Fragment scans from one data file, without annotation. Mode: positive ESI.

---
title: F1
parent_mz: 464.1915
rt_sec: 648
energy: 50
Mz: [72.0801,85.0277,90.0907,153.0693,181.0642,199.0748,200.0782]
relInt: [2,3,7,10,21,100,8]

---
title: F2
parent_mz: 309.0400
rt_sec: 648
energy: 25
Mz: [176.0021,190.0180,194.0128,208.0285,215.9973,224.0009,226.0391,234.0078,249.9802,252.0184,264.0071,267.9914,270.0290,275.0343]
relInt: [2,3,5,11,6,6,8,42,4,100,3,3,47,2]

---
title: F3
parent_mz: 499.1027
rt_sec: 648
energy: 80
Mz: [56.9649,140.0019,142.0177,158.0126,160.0282,169.0047,187.0152,191.0380,192.0333,194.0125,218.0489,232.0645,242.0489,260.0594]
relInt: [100,20,14,26,15,15,8,22,36,8,15,12,13,10]

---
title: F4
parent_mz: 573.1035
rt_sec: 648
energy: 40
Mz: [208.0284,226.0390,234.0077,238.0390,248.0235,252.0183,256.0495,262.0392,266.0339,270.0289,280.0495,290.0340,308.0446,336.0395]
relInt: [17,15,36,46,14,100,13,17,19,54,17,46,79,13]

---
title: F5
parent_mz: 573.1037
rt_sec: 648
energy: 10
Mz: [294.0288,350.0186,397.0710,410.0398,415.0816,458.2244,555.0928,573.1030]
relInt: [1,1,28,28,9,1,2,100]

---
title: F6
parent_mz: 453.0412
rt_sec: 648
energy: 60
Mz: [121.0286,181.0649,194.0124,229.9927,263.0182,276.0135,279.0131,281.0289,288.0135,294.0240,295.0081,306.0240,320.0033,350.0138]
relInt: [22,15,9,14,11,12,83,26,19,32,11,100,31,30]

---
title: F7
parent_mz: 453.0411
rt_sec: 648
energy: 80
Mz: [56.9650,121.0285,165.0700,181.0649,192.9974,194.0126,202.9819,217.9927,229.9928,251.0183,276.0134,279.0131,294.0239,306.0241]
relInt: [10,25,19,100,12,18,47,22,17,16,18,63,29,9]

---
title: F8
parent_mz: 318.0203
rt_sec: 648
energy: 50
Mz: [85.0286,121.0285,192.9975,199.9821,201.9980,202.9819,204.0135,204.9975,213.9978,217.9928,218.9769,229.9928,232.0084,235.0193]
relInt: [14,8,59,8,51,76,9,19,20,100,26,36,10,17]

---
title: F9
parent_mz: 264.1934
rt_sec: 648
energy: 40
Mz: [58.0655]
relInt: [100]

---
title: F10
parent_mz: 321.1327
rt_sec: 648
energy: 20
Mz: [144.9813,182.1181,183.1215,233.0705,277.0966,321.1320]
relInt: [1,5,6,3,5,100]

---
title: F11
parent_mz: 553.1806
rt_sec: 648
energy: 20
Mz: [288.0845,314.0140]
relInt: [100,2]

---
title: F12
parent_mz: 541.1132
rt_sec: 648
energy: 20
Mz: [177.0549,290.0344,308.0450,326.0550,438.1099,453.1342,466.0814,471.1441,484.0921,497.1236,515.1335,541.1134]
relInt: [22,4,13,20,3,4,100,2,9,7,4,56]

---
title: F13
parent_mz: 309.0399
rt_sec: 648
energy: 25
Mz: [176.0022,190.0179,194.0129,208.0285,215.9972,224.0009,226.0391,234.0078,249.9801,252.0184,264.0072,270.0290,309.0398]
relInt: [3,4,5,13,7,5,6,45,3,100,3,32,4]

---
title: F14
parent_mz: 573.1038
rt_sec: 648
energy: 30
Mz: [234.0077,238.0390,252.0184,262.0389,270.0290,290.0340,294.0290,308.0446,318.0291,336.0395,340.0499,358.0604,397.0712,415.0819]
relInt: [24,10,100,11,39,47,16,54,24,43,17,8,75,17]

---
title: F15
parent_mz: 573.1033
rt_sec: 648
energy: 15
Mz: [252.0182,294.0288,336.0393,350.0186,396.0604,397.0710,410.0397,415.0815,555.0927,573.1029]
relInt: [2,9,4,10,2,100,44,30,5,54]

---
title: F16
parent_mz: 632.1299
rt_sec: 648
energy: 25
Mz: [252.0185,270.0291,279.0545,321.0653,349.0601,377.0551,381.0651,391.0237,399.0758,419.0194,436.0338,437.0303,455.0432,456.0974]
relInt: [55,22,86,38,77,81,21,30,24,27,25,71,22,100]

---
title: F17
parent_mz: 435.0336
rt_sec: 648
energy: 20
Mz: [144.0446,234.0062,235.9855,253.9958,277.9962,305.9910,313.9962,332.0067,334.0239,350.0173,375.9969,394.0073,395.0057,412.0183]
relInt: [3,4,3,5,8,4,12,7,3,3,6,100,3,6]

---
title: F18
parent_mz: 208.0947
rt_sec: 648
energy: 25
Mz: [84.9600,121.0286,166.0327,168.9796,170.9952,180.1022,180.9798,180.9908,185.0193,185.0487,190.0179,190.0866,203.0594,208.0962]
relInt: [24,20,24,20,26,16,17,29,28,32,100,19,16,87]

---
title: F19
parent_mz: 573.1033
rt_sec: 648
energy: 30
Mz: [234.0077,238.0389,252.0182,262.0389,270.0288,290.0339,294.0288,308.0444,318.0288,336.0393,340.0495,358.0601,397.0710,415.0818]
relInt: [23,10,100,11,46,43,15,59,23,45,18,10,71,18]

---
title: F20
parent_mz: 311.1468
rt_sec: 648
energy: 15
Mz: [179.9952,224.0189,231.1492,243.9726,250.9824,265.0263,265.1584,267.0244,269.9888,283.1687,293.0053,293.1363,311.1462]
relInt: [1,1,1,5,2,1,1,3,2,3,1,5,100]

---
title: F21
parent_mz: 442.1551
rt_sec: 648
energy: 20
Mz: [144.0444,157.0497,175.0604,203.0554,203.0915,231.0867,249.0971,266.1021,266.1390,311.1728,326.0160,354.0096,372.9151,382.0047]
relInt: [5,100,27,5,60,4,45,14,3,3,3,7,4,3]

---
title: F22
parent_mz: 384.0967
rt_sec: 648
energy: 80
Mz: [56.9649,91.0541,92.0257,98.9752,100.9911,119.0017,137.0122,161.0120,163.0277,176.0018,190.0175,194.0125,199.0275,208.0280]
relInt: [100,3,3,4,12,29,9,4,7,5,3,10,3,5]

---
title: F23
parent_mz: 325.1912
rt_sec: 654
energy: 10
Mz: [325.1911]
relInt: [100]

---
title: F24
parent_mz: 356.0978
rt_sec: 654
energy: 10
Mz: [122.0270,144.0444,162.0546,163.0583,164.0377,180.0656,180.1018,194.0310,228.0180,314.9936,332.9173,334.0244,356.0973]
relInt: [2,2,2,3,10,36,1,1,4,1,1,1,100]

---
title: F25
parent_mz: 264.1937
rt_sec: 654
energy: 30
Mz: [58.0655,130.0489]
relInt: [100,3]

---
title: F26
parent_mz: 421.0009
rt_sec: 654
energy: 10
Mz: [191.1059,209.1163,245.0774,289.9863,347.9922,380.9229,381.0488,399.0596,421.0007]
relInt: [1,2,1,1,1,1,3,1,100]

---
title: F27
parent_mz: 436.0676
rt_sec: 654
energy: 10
Mz: [187.0028,225.1127,233.0084,243.1232,260.0911,275.0189,278.0450,293.0296,330.0294,376.0379,394.0454,395.0059,413.0174,436.0667]
relInt: [5,7,6,6,7,100,6,20,6,19,17,77,13,51]

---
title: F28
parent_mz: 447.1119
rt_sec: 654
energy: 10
Mz: [144.0441,178.2283,210.8559,244.0398,271.0598,271.0782,359.3711,379.9559,382.4142,387.1989,406.0225,410.2403,423.9909,447.1103]
relInt: [2,4,2,2,4,21,2,2,3,2,4,2,2,100]

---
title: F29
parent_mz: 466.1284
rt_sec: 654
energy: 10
Mz: [58.0216,171.0368,186.0552,228.8685,275.1030,285.0537,290.0984,328.8849,350.0547,386.2505,406.0215,406.0466,425.0389,466.1280]
relInt: [1,2,2,2,2,13,1,2,3,1,5,3,7,100]

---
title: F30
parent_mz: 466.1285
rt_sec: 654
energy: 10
Mz: [80.0365,88.9567,122.9865,130.8655,143.0642,174.0455,285.0539,304.2947,305.7033,350.0540,368.0631,406.0215,425.0386,466.1273]
relInt: [2,2,1,2,2,3,16,2,2,4,2,6,7,100]

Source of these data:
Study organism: Homo sapiens
Study: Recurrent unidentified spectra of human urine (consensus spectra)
